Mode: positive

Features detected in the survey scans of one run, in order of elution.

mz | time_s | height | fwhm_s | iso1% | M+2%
244.946 | 642 | 5.6e3 | 11 | - | -
325.869 | 642 | 4.4e3 | 7 | - | -
176.971 | 642 | 8.5e3 | 14 | - | -
82.014 | 642 | 8.3e3 | 12 | - | -
89.940 | 642 | 5.1e3 | 12 | - | -
167.548 | 642 | 4.8e3 | 19 | - | -
56.966 | 642 | 4.6e3 | 14 | - | -
215.927 | 642 | 4.4e3 | 3 | - | -
126.956 | 642 | 9.3e3 | 35 | - | -
257.979 | 642 | 4.7e3 | 4 | - | -
348.887 | 642 | 2.6e3 | 3 | - | -
297.875 | 643 | 9.2e3 | 12 | - | -
282.903 | 643 | 4.1e3 | 5 | - | -
272.933 | 643 | 8.4e3 | 8 | - | -
131.969 | 643 | 1.1e4 | 9 | - | -
148.976 | 643 | 6.4e3 | 15 | - | -
290.945 | 644 | 3.2e3 | 14 | - | -
338.900 | 644 | 3.2e3 | 14 | - | -
168.023 | 644 | 4.1e3 | 14 | - | -
233.965 | 644 | 3.0e3 | 4 | - | -
199.973 | 644 | 2.9e3 | 3 | - | -
165.046 | 644 | 4.9e3 | 19 | - | -
226.952 | 645 | 4.3e3 | 4 | - | -
325.874 | 645 | 3.5e3 | 2 | - | -
388.843 | 645 | 2.4e3 | 6 | - | -
160.986 | 646 | 5.7e3 | 21 | - | -
256.954 | 646 | 3.0e3 | 3 | - | -
226.955 | 646 | 4.1e3 | 3 | - | -
257.979 | 646 | 3.6e3 | 3 | - | -
325.869 | 646 | 3.1e3 | 3 | - | -
302.927 | 647 | 7.4e3 | 17 | - | -
261.898 | 647 | 5.3e3 | 21 | - | -
210.938 | 647 | 3.1e3 | 4 | - | -
320.939 | 647 | 2.5e3 | 39 | - | -
322.870 | 647 | 3.2e3 | 22 | - | -
340.881 | 647 | 2.4e3 | 19 | - | -
210.934 | 648 | 3.5e3 | 12 | - | -
158.483 | 648 | 3.0e3 | 22 | - | -
166.472 | 648 | 2.9e3 | 2 | - | -
149.477 | 648 | 2.4e3 | 25 | - | -
218.974 | 650 | 1.3e4 | 25 | - | -
297.870 | 650 | 4.0e3 | 2 | - | -
279.913 | 650 | 3.1e3 | 4 | - | -
155.989 | 650 | 4.2e3 | 2 | - | -
297.875 | 651 | 3.8e3 | 3 | - | -
260.925 | 652 | 8.9e3 | 11 | - | -
363.896 | 652 | 3.2e3 | 18 | - | -
237.907 | 652 | 2.7e3 | 2 | - | -
294.866 | 652 | 2.7e3 | 32 | - | -
175.535 | 652 | 3.6e3 | 22 | - | -
239.962 | 652 | 3.3e3 | 8 | - | -
391.852 | 652 | 2.5e3 | 12 | - | -
115.978 | 652 | 5.1e3 | 41 | - | -
199.976 | 652 | 4.4e3 | 21 | - | -
252.968 | 652 | 3.7e3 | 18 | - | -
277.870 | 653 | 3.6e3 | 3 | - | -
279.910 | 653 | 3.2e3 | 2 | - | -
407.826 | 653 | 2.3e3 | 3 | - | -
279.092 | 653 | 7.0e3 | 27 | - | -
318.898 | 653 | 9.2e3 | 24 | 14 | -
320.829 | 654 | 2.3e3 | 26 | - | -
288.920 | 654 | 3.2e3 | 6 | - | -
243.919 | 654 | 2.5e3 | 12 | - | -
166.469 | 655 | 4.6e3 | 23 | - | -
157.464 | 655 | 3.6e3 | 24 | - | -
321.894 | 655 | 2.4e3 | 13 | - | -
304.892 | 655 | 2.3e3 | 22 | - | -
259.892 | 655 | 9.5e3 | 7 | - | -
266.878 | 655 | 2.7e3 | 3 | - | -
234.946 | 655 | 7.3e3 | 12 | - | -
202.997 | 655 | 4.0e3 | 22 | - | -
152.996 | 655 | 3.6e3 | 30 | - | -
231.904 | 655 | 3.2e3 | 5 | - | -
136.950 | 655 | 2.8e3 | 14 | - | -
241.884 | 655 | 2.4e3 | 4 | - | -
248.900 | 656 | 5.7e3 | 14 | - | -
216.086 | 656 | 2.4e3 | 8 | - | -
259.895 | 657 | 8.8e3 | 3 | - | -
255.010 | 657 | 2.4e3 | 4 | - | -
336.908 | 657 | 4.2e3 | 33 | - | -
266.882 | 657 | 2.7e3 | 2 | - | -
276.895 | 657 | 9.5e3 | 18 | - | -
297.875 | 657 | 3.0e3 | 2 | - | -
114.965 | 658 | 1.3e4 | 41 | - | -
236.073 | 658 | 1.3e4 | 2 | - | -
295.880 | 658 | 4.1e3 | 36 | - | -
155.990 | 658 | 5.2e3 | 7 | - | -
72.937 | 658 | 3.7e3 | 48 | - | -
246.861 | 658 | 3.5e3 | 18 | - | -
167.552 | 658 | 2.5e3 | 2 | - | -
111.972 | 658 | 1.2e4 | 4 | - | -
334.870 | 659 | 6.7e3 | 24 | - | -
277.867 | 659 | 5.0e3 | 10 | - | -
155.984 | 659 | 4.7e3 | 2 | - | -
257.979 | 659 | 2.6e3 | 6 | - | -
184.540 | 659 | 2.5e3 | 28 | - | -
195.959 | 659 | 5.7e3 | 61 | - | -
145.956 | 660 | 5.7e3 | 35 | - | -
272.929 | 660 | 3.4e3 | 4 | - | -
193.927 | 660 | 3.2e3 | 25 | - | -
77.038 | 660 | 1.1e4 | 1 | - | -
100.112 | 660 | 9.6e3 | 2 | - | -
131.085 | 660 | 8.8e3 | 1 | - | -
88.021 | 660 | 8.0e3 | 1 | - | -
280.095 | 660 | 6.0e3 | 3 | - | -
368.843 | 660 | 5.5e3 | 1 | - | -
187.928 | 660 | 4.5e3 | 1 | - | -
192.940 | 660 | 3.6e3 | 2 | - | -
317.054 | 660 | 2.9e3 | 2 | - | -
200.995 | 660 | 1.2e4 | 32 | - | -
180.988 | 660 | 2.4e3 | 15 | - | -
323.878 | 661 | 5.5e3 | 32 | - | -
232.927 | 661 | 4.0e3 | 8 | - | -
190.966 | 661 | 2.3e3 | 39 | - | -
210.934 | 662 | 2.7e3 | 3 | - | -
275.888 | 662 | 2.7e3 | 10 | - | -
231.901 | 663 | 3.3e3 | 4 | - | -
136.952 | 663 | 2.3e3 | 6 | - | -
255.938 | 663 | 1.0e4 | 2 | - | -
220.169 | 663 | 2.6e3 | 3 | - | -
260.925 | 664 | 5.2e3 | 6 | - | -
167.551 | 664 | 2.4e3 | 2 | - | -
142.080 | 665 | 9.7e3 | 23 | - | -
255.942 | 665 | 1.0e4 | 43 | - | -
261.895 | 665 | 4.6e3 | 2 | - | -
259.895 | 666 | 6.6e3 | 4 | - | -
275.892 | 666 | 2.7e3 | 3 | - | -
142.963 | 667 | 1.2e4 | 3 | - | -
219.899 | 668 | 5.5e3 | 11 | - | -
288.920 | 668 | 3.3e3 | 12 | - | -
232.927 | 668 | 4.5e3 | 4 | - | -
261.898 | 668 | 4.9e3 | 48 | - | -
321.898 | 668 | 2.5e3 | 26 | - | -
260.922 | 669 | 5.2e3 | 2 | - | -
305.900 | 669 | 5.1e3 | 32 | - | -
277.867 | 669 | 4.0e3 | 5 | - | -
216.086 | 669 | 3.2e3 | 12 | - | -
218.977 | 669 | 7.1e3 | 2 | - | -
220.023 | 669 | 2.6e3 | 9 | - | -
246.861 | 669 | 2.4e3 | 11 | - | -
272.929 | 670 | 2.9e3 | 5 | - | -
291.928 | 670 | 2.5e3 | 23 | - | -
314.013 | 670 | 2.3e3 | 26 | - | -
266.878 | 671 | 2.8e3 | 3 | - | -
239.966 | 671 | 2.5e3 | 13 | - | -
155.975 | 671 | 4.5e3 | 5 | - | -
255.006 | 671 | 2.7e3 | 3 | - | -
355.042 | 671 | 4.6e3 | 14 | - | -
186.955 | 671 | 3.2e3 | 3 | - | -
260.925 | 672 | 4.7e3 | 9 | - | -
257.979 | 674 | 3.2e3 | 5 | - | -
231.907 | 674 | 3.7e3 | 3 | - | -
241.979 | 674 | 2.7e3 | 4 | - | -
266.878 | 675 | 2.4e3 | 3 | - | -
229.139 | 675 | 2.3e3 | 3 | - | -
156.042 | 676 | 5.1e3 | 2 | - | -
165.046 | 676 | 4.7e3 | 14 | - | -
276.895 | 676 | 5.1e3 | 8 | - | -
259.895 | 677 | 4.5e3 | 12 | - | -
279.910 | 677 | 3.8e3 | 8 | - | -
257.979 | 677 | 3.7e3 | 3 | - | -
102.012 | 677 | 2.4e3 | 6 | - | -
290.945 | 677 | 4.0e3 | 23 | - | -
272.933 | 677 | 3.1e3 | 4 | - | -
260.922 | 678 | 4.5e3 | 3 | - | -
266.882 | 678 | 2.7e3 | 3 | - | -
231.904 | 679 | 3.4e3 | 3 | - | -
145.004 | 679 | 2.8e3 | 6 | - | -
219.899 | 680 | 5.1e3 | 7 | - | -
288.920 | 680 | 2.3e3 | 6 | - | -
129.953 | 681 | 3.6e3 | 2 | - | -
218.974 | 682 | 4.8e3 | 3 | - | -
323.874 | 682 | 2.6e3 | 2 | - | -
266.882 | 682 | 2.7e3 | 5 | - | -
234.946 | 683 | 2.8e3 | 3 | - | -
231.907 | 683 | 3.7e3 | 3 | - | -
260.925 | 684 | 4.0e3 | 7 | - | -
273.951 | 684 | 1.2e4 | 56 | - | -
301.074 | 684 | 2.3e3 | 24 | - | -
255.010 | 685 | 3.2e3 | 3 | - | -
272.933 | 685 | 3.1e3 | 5 | - | -
239.966 | 685 | 2.6e3 | 5 | - | -
229.139 | 686 | 2.3e3 | 6 | - | -
279.910 | 686 | 4.2e3 | 16 | - | -
279.092 | 686 | 5.2e3 | 6 | - | -
274.961 | 686 | 2.4e3 | 12 | - | -
259.892 | 687 | 2.9e3 | 3 | - | -
232.927 | 687 | 5.0e3 | 5 | - | -
218.974 | 688 | 4.6e3 | 3 | - | -
239.966 | 688 | 3.0e3 | 5 | - | -
276.895 | 688 | 3.4e3 | 5 | - | -
146.976 | 688 | 3.3e3 | 8 | - | -
266.878 | 689 | 2.8e3 | 5 | - | -
255.006 | 689 | 3.0e3 | 3 | - | -
234.946 | 689 | 2.6e3 | 6 | - | -
100.111 | 690 | 1.2e4 | 2 | - | -
188.920 | 690 | 1.2e4 | 3 | - | -
231.908 | 690 | 9.7e3 | 6 | - | -
280.095 | 690 | 5.3e3 | 2 | - | -
368.845 | 690 | 5.1e3 | 3 | - | -
